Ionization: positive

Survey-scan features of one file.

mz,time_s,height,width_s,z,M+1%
1006.090,151,4.4e4,9,-,-
1083.776,153,6.9e4,9,-,-
1095.700,153,5.5e4,9,-,-
1071.706,153,4.9e4,9,-,-
1063.630,153,3.5e4,9,-,-
1086.023,153,3.2e4,9,-,-
1050.020,153,3.2e4,9,-,-
1074.598,153,2.7e4,4,-,-
1063.474,154,6.3e4,8,-,-
1062.877,154,4.5e4,6,-,-
1090.497,154,4.4e4,9,-,-
1089.982,154,4.1e4,9,-,-
1073.866,154,4.1e4,9,-,-
1093.862,154,4.0e4,6,-,-
1082.939,154,3.9e4,9,-,-
1093.934,155,5.8e4,9,1,75
1066.320,155,5.2e4,9,-,-
1063.555,155,4.6e4,4,1,79
1051.436,155,4.4e4,7,-,-
1061.994,155,4.3e4,9,-,-
1084.946,155,3.6e4,9,-,-
1090.066,155,3.3e4,4,-,-
1084.139,155,2.8e4,8,-,-
1068.251,155,2.8e4,9,3,208
1069.758,155,6.5e4,9,-,-
1082.393,155,6.0e4,6,1,30
1061.255,155,4.7e4,9,-,-
1085.870,155,4.4e4,4,-,-
1080.298,155,4.2e4,9,-,-
1051.527,155,4.1e4,8,-,-
1063.250,155,4.0e4,9,1,80
1088.534,155,2.4e4,6,-,-
1094.769,155,2.1e4,8,-,-
1055.503,156,6.7e4,9,-,-
1078.578,156,6.4e4,4,-,-
1092.005,156,6.3e4,9,-,-
1065.969,156,4.6e4,8,-,-
1050.879,156,3.4e4,6,-,-
1056.117,156,3.3e4,6,-,-
1064.482,156,3.2e4,7,-,-
1087.961,156,2.5e4,5,-,-
1095.642,157,5.9e4,9,-,-
1080.993,157,5.8e4,9,-,-
1067.492,157,5.2e4,9,2,84
1087.466,157,4.0e4,9,-,-
1098.608,157,3.7e4,5,-,-
1062.310,157,2.9e4,9,1,94
1081.569,157,2.1e4,5,-,-
1061.499,157,2.0e4,8,-,-
1099.735,157,6.4e4,9,-,-
1085.294,157,6.1e4,9,3,174
1086.627,157,5.1e4,9,-,-
1075.229,157,4.5e4,9,1,74
1064.414,157,4.3e4,8,-,-
1074.953,157,4.3e4,6,-,-
1064.316,157,4.3e4,9,-,-
1058.920,157,3.4e4,6,-,-
1061.543,157,3.3e4,6,-,-
1076.040,157,2.9e4,6,-,-
1079.300,157,2.9e4,9,-,-
1059.113,157,2.6e4,4,-,-
1079.227,157,1.9e4,7,-,-
1059.858,158,5.8e4,9,-,-
1064.965,158,5.7e4,9,2,71
1077.459,158,5.5e4,9,-,-
1077.662,158,5.3e4,9,-,-
1064.892,158,5.3e4,9,-,-
1059.924,158,4.6e4,9,-,-
1066.851,158,3.9e4,9,2,96
1071.003,158,3.4e4,9,-,-
1077.055,158,3.2e4,6,-,-
1060.009,158,3.0e4,6,2,158
1095.952,158,2.9e4,9,-,-
1070.930,158,2.9e4,9,2,143
1095.501,158,2.5e4,6,-,-
1057.981,158,2.3e4,7,-,-
1098.626,158,2.2e4,4,-,-
1070.583,159,7.2e4,6,-,-
1087.894,159,6.6e4,6,-,-
1075.962,159,5.4e4,9,-,-
1090.678,159,5.3e4,4,1,104
1067.434,159,5.0e4,9,-,-
1098.795,159,4.6e4,8,-,-
1090.581,159,4.3e4,6,-,-
1083.468,159,4.2e4,9,-,-
1056.591,159,4.1e4,9,-,-
1094.864,159,3.8e4,9,-,-
1055.975,159,3.6e4,6,-,-
1081.873,159,3.0e4,9,-,-
1061.937,159,2.9e4,8,-,-
1052.485,159,2.9e4,5,-,-
1050.229,159,2.2e4,6,-,-
1065.714,160,6.7e4,7,-,-
1078.571,160,6.1e4,4,3,122
1087.283,160,5.4e4,2,-,-
1081.931,160,5.4e4,9,-,-
1068.856,160,5.4e4,6,-,-
1086.891,160,5.1e4,5,-,-
1068.502,160,4.9e4,4,2,66
1080.375,160,4.8e4,9,-,-
1079.669,160,4.3e4,9,1,62
1082.307,160,3.9e4,6,-,-
1088.461,160,3.6e4,9,-,-
1055.860,160,3.5e4,8,-,-
1073.016,160,3.3e4,9,-,-
1062.244,160,2.8e4,4,-,-
1064.042,160,2.2e4,6,-,-
1079.454,160,2.1e4,5,-,-
1067.921,160,6.4e4,3,-,-
1060.537,160,5.6e4,9,-,-
1066.912,160,5.6e4,9,-,-
1085.474,160,5.1e4,4,-,-
1074.882,160,4.8e4,7,-,-
1063.546,160,4.7e4,5,-,-
1069.433,160,4.2e4,9,-,-
1090.838,160,4.1e4,9,-,-
1081.508,160,4.1e4,9,2,87
1096.645,160,3.4e4,4,-,-
1075.027,160,2.0e4,8,-,-
1092.923,161,5.6e4,9,-,-
1060.844,161,5.4e4,9,-,-
1067.858,161,4.5e4,9,-,-
1072.925,161,4.2e4,9,-,-
1099.799,161,4.1e4,9,-,-
1119.953,163,7.2e4,9,-,-
1113.980,163,6.4e4,9,-,-
1148.271,163,6.0e4,9,-,-
1135.338,163,5.3e4,9,-,-
1102.288,163,4.0e4,4,-,-
1113.897,164,6.0e4,9,-,-
1107.004,164,6.0e4,9,-,-
1135.262,164,5.8e4,6,-,-
1109.872,164,5.1e4,4,-,-
1145.439,164,4.9e4,9,-,-
1125.666,165,5.2e4,4,-,-
1135.481,165,5.1e4,9,-,-
1110.669,165,6.4e4,5,-,-
1100.051,165,5.0e4,9,-,-
1107.437,165,4.6e4,5,2,146
1146.984,166,6.0e4,9,-,-
1135.033,166,5.9e4,9,-,-
1116.519,166,5.2e4,5,-,-
1119.881,166,5.1e4,6,-,-
1123.685,166,4.4e4,6,-,-
1141.823,166,4.3e4,8,-,-
1101.825,167,5.3e4,6,-,-
1116.929,167,7.3e4,9,-,-
1127.932,167,7.0e4,6,-,-
1128.806,167,7.0e4,9,-,-
1127.306,167,6.6e4,4,2,158
1137.336,167,6.4e4,9,-,-
1131.687,167,6.2e4,7,-,-
1122.908,167,5.8e4,6,-,-
1112.552,167,5.1e4,8,-,-
1133.790,167,4.7e4,8,-,-
1147.628,167,2.8e4,5,-,-
1117.648,168,6.6e4,9,-,-
1136.853,168,6.1e4,8,-,-
1121.347,168,6.0e4,7,-,-
1108.956,168,5.9e4,9,-,-
1145.251,168,5.5e4,4,-,-
1124.994,169,3.3e4,6,-,-
1129.056,169,3.1e4,4,-,-
1144.265,170,4.1e4,9,-,-
1139.342,170,3.5e4,9,-,-
1132.462,170,5.2e4,9,-,-
1119.236,170,5.2e4,6,-,-
1108.016,171,6.8e4,9,-,-
1143.247,171,6.1e4,9,-,-
1118.859,171,4.0e4,4,-,-
1199.703,174,3.4e4,4,-,-
1162.543,175,6.9e4,6,-,-
1158.244,175,4.9e4,7,-,-
1164.001,175,3.7e4,6,-,-
1165.605,176,6.4e4,10,-,-
1177.823,176,5.4e4,6,-,-
1193.066,177,6.0e4,10,-,-
1176.377,177,4.9e4,6,-,-
1189.652,177,4.5e4,4,-,-
1153.235,179,6.6e4,9,-,-
1165.896,179,5.4e4,4,-,-
1190.370,180,7.1e4,5,-,-
1151.591,182,6.8e4,4,-,-
